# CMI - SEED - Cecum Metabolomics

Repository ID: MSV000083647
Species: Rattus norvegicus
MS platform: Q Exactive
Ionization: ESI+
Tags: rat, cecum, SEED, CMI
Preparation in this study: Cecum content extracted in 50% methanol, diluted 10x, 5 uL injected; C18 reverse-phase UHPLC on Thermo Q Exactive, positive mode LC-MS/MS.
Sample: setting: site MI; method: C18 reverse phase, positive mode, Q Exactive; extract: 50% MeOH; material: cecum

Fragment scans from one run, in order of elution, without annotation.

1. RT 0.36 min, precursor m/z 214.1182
strong (>30%): 82.0652 196.1080 214.1203
medium (5-30%): 55.0547 70.0654 72.0811 84.0808 87.0441 100.0756 101.0597 114.0661 115.0500 116.0706 125.0707 150.0914 153.1020 168.1015 195.1109
weak (<5%): 83.0493 168.0647

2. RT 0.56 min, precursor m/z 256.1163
strong (>30%): 256.1147
medium (5-30%): 90.0921 110.0602 140.0686 140.0816
weak (<5%): 74.8781

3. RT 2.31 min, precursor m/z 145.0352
strong (>30%): 122.0191
medium (5-30%): 84.9598 97.0075 121.9662

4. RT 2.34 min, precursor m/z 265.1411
strong (>30%): 265.1403
medium (5-30%): 136.8804 186.1299 204.1382

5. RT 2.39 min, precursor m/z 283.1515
strong (>30%): 283.1513
medium (5-30%): 72.9666 94.0035 132.1588 265.1399

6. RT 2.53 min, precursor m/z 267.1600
strong (>30%): 58.9690 66.0022 75.0134 109.8732 153.1174 175.0820 242.0287 250.9774

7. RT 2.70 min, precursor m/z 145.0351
strong (>30%): 122.0191
medium (5-30%): 97.0075 121.9661
weak (<5%): 84.9597 117.0696

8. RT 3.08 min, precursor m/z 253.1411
strong (>30%): 253.1405
medium (5-30%): 206.1538 234.1490
weak (<5%): 95.0846 133.1097 207.1576 214.8456 235.1525

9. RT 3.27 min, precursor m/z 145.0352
strong (>30%): 122.0191
medium (5-30%): 97.0076 117.0698 121.9661 143.0730
weak (<5%): 62.9294 84.9600 103.0540

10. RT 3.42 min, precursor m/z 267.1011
strong (>30%): 221.0968 225.0917 249.0915 267.0996
medium (5-30%): 78.9526 107.0491 132.1477 145.0639 157.2050 207.0808 208.1131

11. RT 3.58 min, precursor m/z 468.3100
strong (>30%): 110.0713 156.0768 468.3058
weak (<5%): 430.2461

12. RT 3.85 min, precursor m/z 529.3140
strong (>30%): 529.3118
medium (5-30%): 102.2202 164.3452 217.3068 488.1457
weak (<5%): 59.5075 84.7833

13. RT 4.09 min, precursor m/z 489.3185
strong (>30%): 489.3173
medium (5-30%): 80.9479 82.9653 90.0657 130.8332 151.1100 210.1396 229.1913 291.7923

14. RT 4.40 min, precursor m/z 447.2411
strong (>30%): 411.2219 447.2457
medium (5-30%): 60.0504 66.0910 107.1100 108.0475 131.1417 132.8405 180.1734 230.8162 429.2318

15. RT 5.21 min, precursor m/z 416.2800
strong (>30%): 118.0862 416.2824
medium (5-30%): 211.8228 292.1133 299.7203 332.8699
weak (<5%): 64.9248

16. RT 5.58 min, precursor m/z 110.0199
strong (>30%): 87.0040
medium (5-30%): 67.0545 77.9990 96.0092
weak (<5%): 72.9374 90.9476

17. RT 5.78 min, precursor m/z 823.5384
strong (>30%): 413.2351 431.2468 449.2571
medium (5-30%): 432.2505 450.2630 467.2683 622.3047
weak (<5%): 501.9007 640.2505 802.7571

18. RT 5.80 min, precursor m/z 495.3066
strong (>30%): 184.0734 495.3063
medium (5-30%): 104.1071
weak (<5%): 84.9746 198.1505 437.2612 453.7684 462.2089

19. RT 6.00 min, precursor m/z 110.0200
strong (>30%): 87.0040
medium (5-30%): 67.0545 72.9372 77.9989 96.0092

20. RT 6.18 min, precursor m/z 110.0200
strong (>30%): 87.0040
medium (5-30%): 72.9373 77.9989 96.0092
weak (<5%): 67.0545 86.0065 90.9479

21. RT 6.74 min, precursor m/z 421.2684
strong (>30%): 421.2740
medium (5-30%): 92.9190 98.0831 146.9821 231.1779 388.1705 409.2022

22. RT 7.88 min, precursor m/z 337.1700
strong (>30%): 174.9904 185.0109 189.0052 203.0197 225.0426 337.1677
medium (5-30%): 64.9779 142.9998 157.0157 167.0360 169.0155 170.9951 171.0320 173.9585 181.0523 183.0308 191.7773 193.0513 239.0575 253.0721 335.1515

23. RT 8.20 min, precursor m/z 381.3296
strong (>30%): 381.3297
medium (5-30%): 73.9237 129.0482 145.0434 231.8041
weak (<5%): 51.9468

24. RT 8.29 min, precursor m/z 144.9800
strong (>30%): 121.9660
medium (5-30%): 62.9294 103.9554
weak (<5%): 144.9819

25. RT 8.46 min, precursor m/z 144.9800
strong (>30%): 121.9660
medium (5-30%): 62.9294 103.9555
weak (<5%): 144.9820

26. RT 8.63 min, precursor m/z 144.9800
strong (>30%): 121.9660
medium (5-30%): 62.9294 103.9555
weak (<5%): 144.9820

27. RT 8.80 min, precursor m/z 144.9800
strong (>30%): 121.9660
medium (5-30%): 62.9294 103.9554
weak (<5%): 144.9820

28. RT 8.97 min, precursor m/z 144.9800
strong (>30%): 121.9660
medium (5-30%): 62.9294 103.9555
weak (<5%): 144.9820

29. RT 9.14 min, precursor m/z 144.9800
strong (>30%): 121.9661
medium (5-30%): 62.9294 103.9555
weak (<5%): 144.9820

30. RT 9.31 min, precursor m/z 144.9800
strong (>30%): 121.9661
medium (5-30%): 62.9294 103.9555
weak (<5%): 144.9820
